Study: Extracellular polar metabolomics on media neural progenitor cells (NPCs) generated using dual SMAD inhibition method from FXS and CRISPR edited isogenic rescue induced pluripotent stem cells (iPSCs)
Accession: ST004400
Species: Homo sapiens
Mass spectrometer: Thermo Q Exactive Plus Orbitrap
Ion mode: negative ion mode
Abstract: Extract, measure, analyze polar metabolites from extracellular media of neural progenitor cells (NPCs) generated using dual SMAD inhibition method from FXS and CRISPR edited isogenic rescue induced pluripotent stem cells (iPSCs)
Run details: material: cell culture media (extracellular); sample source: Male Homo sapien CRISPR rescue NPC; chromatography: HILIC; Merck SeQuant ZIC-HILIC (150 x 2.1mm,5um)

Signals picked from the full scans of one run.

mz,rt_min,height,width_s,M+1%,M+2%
418.159,8.08,5.9e4,10,-,-
297.153,8.08,3.5e5,18,29,-
239.064,8.08,1.2e5,11,-,-
339.200,8.10,3.4e5,17,-,-
444.086,8.10,2.1e5,13,-,-
146.045,8.10,2.1e5,44,-,-
166.050,8.10,1.5e5,9,-,-
248.080,8.10,1.4e5,13,-,-
221.067,8.10,9.5e4,13,-,-
95.009,8.10,9.5e4,30,-,-
281.027,8.10,7.9e4,10,-,-
294.135,8.10,5.9e4,24,-,-
403.103,8.11,6.6e5,10,-,-
563.128,8.11,1.5e5,13,28,-
159.029,8.13,4.1e5,45,-,-
456.984,8.13,1.8e5,17,-,-
178.072,8.13,1.7e5,20,-,-
72.008,8.13,8.3e4,6,-,-
265.019,8.13,7.2e4,13,-,-
357.153,8.13,6.1e4,4,-,-
555.154,8.13,1.4e5,12,27,-
385.115,8.13,1.0e5,16,-,-
554.158,8.13,6.6e4,11,-,-
82.040,8.15,7.3e5,7,-,-
86.023,8.15,7.2e5,14,-,-
162.066,8.15,7.1e5,7,-,-
187.062,8.15,7.0e5,6,-,-
198.078,8.15,7.0e5,6,-,-
177.077,8.15,6.2e5,4,-,-
116.070,8.15,6.2e5,65,-,-
144.056,8.15,6.0e5,6,-,-
213.089,8.15,5.8e5,6,-,-
173.046,8.15,5.8e5,6,-,-
202.073,8.15,5.7e5,6,-,-
146.071,8.15,5.7e5,7,-,-
172.062,8.15,5.5e5,7,-,-
95.024,8.15,5.5e5,8,-,-
99.019,8.15,5.3e5,6,-,-
160.051,8.15,5.3e5,6,-,-
146.035,8.15,5.1e5,7,-,-
173.082,8.15,4.9e5,6,-,-
158.046,8.15,4.8e5,6,-,-
216.088,8.15,4.6e5,7,-,-
97.039,8.15,4.6e5,16,-,-
164.045,8.15,4.6e5,6,-,-
152.045,8.15,4.5e5,4,-,-
78.965,8.15,4.4e5,175,-,-
150.030,8.15,4.4e5,6,-,-
138.066,8.15,4.3e5,6,-,-
188.057,8.15,4.2e5,6,-,-
135.029,8.15,4.1e5,20,-,-
139.050,8.15,3.9e5,6,-,-
191.057,8.15,3.9e5,6,-,-
184.062,8.15,3.8e5,6,-,-
190.073,8.15,3.8e5,6,-,-
210.078,8.15,3.7e5,6,-,-
151.050,8.15,3.6e5,16,-,-
135.055,8.15,3.6e5,7,-,-
116.024,8.15,3.6e5,7,-,-
94.003,8.15,3.5e5,7,-,-
185.082,8.15,3.5e5,6,-,-
214.073,8.15,3.5e5,7,-,-
135.066,8.15,3.5e5,4,-,-
133.040,8.15,3.5e5,4,-,-
166.061,8.15,3.3e5,4,-,-
176.057,8.15,3.2e5,6,-,-
205.072,8.15,3.2e5,6,-,-
212.094,8.15,3.1e5,6,-,-
183.067,8.15,3.0e5,6,-,-
201.077,8.15,3.0e5,6,-,-
308.099,8.15,3.0e5,13,-,-
177.040,8.15,2.9e5,11,-,-
164.082,8.15,2.9e5,6,-,-
120.019,8.15,2.8e5,7,-,-
108.055,8.15,2.8e5,27,-,-
135.019,8.15,2.8e5,6,-,-
225.089,8.15,2.8e5,13,-,-
96.008,8.15,2.7e5,10,-,-
241.084,8.15,2.6e5,3,-,-
217.083,8.15,2.6e5,17,-,-
165.077,8.15,2.6e5,6,-,-
228.089,8.15,2.6e5,4,-,-
203.093,8.15,2.5e5,6,-,-
155.035,8.15,2.4e5,6,-,-
243.100,8.15,2.4e5,11,-,-
255.100,8.15,2.3e5,7,-,-
142.040,8.15,2.2e5,6,-,-
193.072,8.15,2.2e5,11,-,-
232.083,8.15,2.1e5,3,-,-
230.104,8.15,1.9e5,4,-,-
239.105,8.15,1.8e5,6,-,-
223.073,8.15,1.7e5,5,-,-
242.104,8.15,1.7e5,6,-,-
267.100,8.15,1.6e5,4,-,-
257.115,8.15,1.6e5,4,-,-
203.056,8.15,1.5e5,11,-,-
227.068,8.15,1.5e5,6,-,-
147.055,8.15,1.4e5,7,-,-
227.104,8.15,1.4e5,17,-,-
185.046,8.15,1.3e5,8,-,-
